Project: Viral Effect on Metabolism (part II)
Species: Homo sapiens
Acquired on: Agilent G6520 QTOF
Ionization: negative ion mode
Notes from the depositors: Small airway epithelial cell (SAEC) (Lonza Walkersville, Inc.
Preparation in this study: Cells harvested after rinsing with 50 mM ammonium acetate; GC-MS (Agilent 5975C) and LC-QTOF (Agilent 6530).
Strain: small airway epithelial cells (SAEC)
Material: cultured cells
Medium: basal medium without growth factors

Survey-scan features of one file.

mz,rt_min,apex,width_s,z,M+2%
347.168,0.16,8.6e3,6,1,-
265.149,0.17,1.1e6,6,1,6
293.180,0.17,3.7e5,6,1,6
221.028,0.17,1.4e5,6,1,6
235.044,0.17,1.0e5,6,1,7
311.169,0.17,5.2e4,6,1,9
321.210,0.17,4.6e4,6,1,-
325.184,0.17,4.3e4,6,1,8
249.058,0.17,3.4e4,4,1,8
297.153,0.17,2.6e4,6,1,-
207.012,0.17,2.4e4,6,1,7
227.202,0.17,1.5e4,7,1,-
261.059,0.17,1.2e4,6,-,-
339.199,0.17,1.1e4,6,1,-
253.217,0.17,1.1e4,8,-,-
269.242,0.17,8.2e3,8,1,-
239.076,0.17,6.2e3,5,-,-
297.244,0.17,5.2e3,6,-,-
249.036,0.47,7.7e3,8,-,-
221.028,0.66,3.3e4,13,1,7
249.036,0.81,7.8e3,16,-,-
247.055,1.14,1.8e4,98,-,-
249.033,1.14,8.1e3,12,-,-
225.078,1.64,7.3e3,95,-,-
253.075,1.66,1.2e4,94,-,-
755.458,1.72,9.5e3,6,1,30
607.385,1.74,2.1e4,8,1,-
414.255,1.74,8.0e3,8,1,-
463.287,1.74,5.4e3,7,1,-
432.266,1.76,1.0e4,9,-,-
475.304,1.76,8.3e3,11,-,-
334.147,1.76,5.4e3,9,-,-
609.366,1.76,5.3e3,5,-,-
275.106,1.76,5.3e3,34,-,-
448.269,1.77,8.5e3,10,-,-
461.292,1.77,8.4e3,14,-,-
489.301,1.77,6.5e3,7,1,50
418.256,1.77,6.5e3,11,-,-
291.105,1.77,5.9e3,9,-,-
174.061,1.77,5.7e3,12,-,-
591.338,1.77,5.3e3,17,1,45
447.277,1.79,8.5e3,15,-,-
473.283,1.79,7.7e3,20,-,-
220.068,1.79,5.2e3,10,-,-
416.271,1.81,2.6e4,10,1,-
247.051,1.81,1.6e4,7,-,-
449.293,1.81,7.5e3,6,-,-
202.056,1.81,6.9e3,9,-,-
470.258,1.81,6.8e3,10,-,-
257.049,1.81,6.5e3,11,-,-
515.296,1.81,5.7e3,11,-,-
513.295,1.81,5.5e3,11,-,-
304.172,1.81,5.4e3,13,-,-
581.369,1.82,1.9e4,18,1,-
275.222,1.82,1.6e4,13,1,-
459.312,1.82,1.4e4,13,-,-
487.286,1.82,8.1e3,12,-,-
188.942,1.82,7.7e3,8,-,-
122.970,1.82,7.0e3,11,-,-
599.379,1.82,6.0e3,18,1,-
463.298,1.86,5.3e3,8,-,-
572.479,1.87,8.8e3,8,1,-
574.488,1.87,6.6e3,8,1,29
821.576,1.87,5.8e3,15,1,-
698.554,1.87,5.8e3,11,-,-
407.281,1.91,1.4e4,18,1,13
390.255,1.91,8.8e3,18,-,-
463.303,1.91,5.4e3,7,1,-
433.296,1.92,3.8e4,19,1,-
536.504,1.92,2.2e4,15,1,-
538.518,1.92,1.2e4,15,1,10
309.256,1.92,6.5e3,11,-,-
435.286,1.92,6.3e3,16,1,-
818.580,1.94,2.7e4,15,1,51
844.604,1.94,1.5e4,15,1,62
763.566,1.94,8.7e3,19,-,-
596.525,1.94,8.7e3,17,1,-
776.576,1.94,8.6e3,17,1,86
788.544,1.94,7.8e3,17,1,-
598.538,1.94,5.8e3,17,-,-
790.555,1.96,2.3e4,16,1,60
816.574,1.96,2.0e4,15,1,-
239.063,1.96,1.1e4,10,-,-
761.577,1.96,1.0e4,20,-,-
764.543,1.96,8.6e3,16,1,51
762.550,1.96,7.9e3,14,-,-
804.603,1.96,6.8e3,17,1,-
646.613,1.96,5.6e3,17,1,-
165.041,1.97,1.1e4,12,-,-
313.079,1.97,1.0e4,12,1,20
389.324,1.97,6.7e3,15,1,-
428.873,1.97,5.5e3,16,-,-
336.327,1.99,2.0e4,15,1,-
315.289,1.99,1.2e4,15,1,-
341.109,2.01,6.6e5,18,1,3
367.106,2.01,7.2e3,15,-,-
239.238,2.01,5.5e3,12,-,-
683.224,2.02,9.2e4,14,1,9
363.090,2.02,6.3e4,18,1,4
401.129,2.02,4.8e4,20,1,-
705.206,2.02,3.5e4,14,1,9
423.110,2.02,9.7e3,21,1,-
385.072,2.04,9.6e3,19,1,-
727.188,2.06,7.6e3,16,1,-
59.015,2.07,2.5e4,23,-,-
721.179,2.07,6.4e3,15,1,21
445.186,2.09,1.6e4,20,1,-
399.070,2.09,6.1e3,26,1,-
205.160,2.12,9.2e3,17,1,-
473.220,2.12,7.3e3,17,-,-
401.056,2.12,5.6e3,12,-,-
219.176,2.14,4.2e4,17,1,-
170.028,2.16,1.3e4,12,-,-
253.217,2.22,1.7e4,18,1,-
199.170,2.22,7.7e3,18,1,-
143.107,2.22,5.3e3,27,-,-
281.248,2.24,1.9e4,20,1,-
227.201,2.24,1.8e4,16,1,-
171.138,2.24,8.0e3,27,-,-
285.205,2.24,6.2e3,15,-,-
269.234,2.26,1.2e4,12,-,-
271.226,2.26,8.7e3,12,-,-
279.231,2.26,6.8e3,15,-,-
283.264,2.27,8.1e4,15,1,4
404.103,2.27,2.3e4,12,1,-
241.216,2.27,1.3e4,16,-,-
350.128,2.27,7.5e3,7,-,-
251.131,2.27,7.3e3,9,-,-
291.159,2.27,5.8e3,14,-,-
313.232,2.27,5.2e3,12,-,-
265.147,2.29,4.6e6,9,1,6
221.028,2.29,7.3e5,9,1,5
235.043,2.29,4.7e5,9,1,6
311.168,2.29,2.3e5,9,1,7
207.012,2.29,1.4e5,9,1,6
249.058,2.29,1.4e5,9,1,7
607.262,2.29,6.8e4,9,1,12
225.059,2.29,6.7e4,9,1,-
261.059,2.29,4.5e4,9,1,-
339.199,2.29,4.1e4,9,1,-
247.044,2.29,3.6e4,9,1,-
347.167,2.29,3.0e4,10,1,-
227.074,2.29,1.9e4,9,1,-
256.236,2.29,1.7e4,21,-,-
361.184,2.29,1.6e4,10,1,-
253.088,2.29,1.4e4,8,1,-
183.012,2.29,1.3e4,9,-,-
309.172,2.29,1.1e4,10,1,-
157.067,2.29,1.1e4,9,1,-
305.140,2.29,1.0e4,8,-,-
275.074,2.29,8.3e3,8,-,-
553.281,2.29,7.6e3,8,1,23
233.033,2.29,7.6e3,7,-,-
269.134,2.29,6.6e3,5,-,-
549.129,2.29,6.6e3,10,1,-
255.104,2.29,6.2e3,10,-,-
61.989,2.29,6.1e3,11,-,-
171.086,2.29,6.0e3,5,-,-
293.179,2.31,1.5e6,9,1,6
325.184,2.31,1.9e5,9,1,7
321.210,2.31,1.8e5,9,1,7
297.153,2.31,1.1e5,9,1,8
119.035,2.31,8.9e4,184,1,8
563.143,2.31,2.6e4,8,1,-
239.075,2.31,2.2e4,10,1,-
635.293,2.31,2.2e4,9,1,14
577.158,2.31,1.6e4,9,1,-
185.027,2.31,1.5e4,9,1,-
279.150,2.31,1.3e4,5,1,-
241.088,2.31,1.2e4,10,-,-
263.071,2.31,1.1e4,8,1,-
213.059,2.31,1.0e4,10,1,-
281.133,2.31,8.9e3,7,-,-
333.156,2.31,8.7e3,8,1,-
307.174,2.31,7.8e3,12,-,-
283.135,2.31,7.7e3,10,1,-
349.144,2.31,6.8e3,7,-,-
353.203,2.31,5.7e3,9,-,-
653.284,2.31,5.3e3,9,1,-
139.008,2.31,5.3e3,9,-,-
377.085,2.32,7.4e4,11,1,35
215.033,2.32,2.9e4,10,1,38
237.103,2.32,2.0e4,10,1,-
165.024,2.32,6.3e3,6,1,-
982.991,2.34,6.8e4,13,1,4
966.000,2.34,3.6e4,16,-,-
996.011,2.34,2.3e4,15,1,5
955.971,2.34,8.3e3,14,1,35
125.008,2.34,6.6e3,6,-,-
966.997,2.36,5.5e4,14,1,-
940.001,2.36,1.4e4,11,1,-
794.547,2.36,1.2e4,4,-,-
1033.988,2.36,1.2e4,96,-,-
820.573,2.37,2.6e4,5,1,22
804.603,2.37,1.2e4,6,-,-
806.592,2.37,9.1e3,6,1,-
765.562,2.37,8.3e3,8,-,-
780.571,2.37,6.5e3,4,-,-
848.603,2.37,6.0e3,5,1,-
761.578,2.39,3.6e4,5,-,-
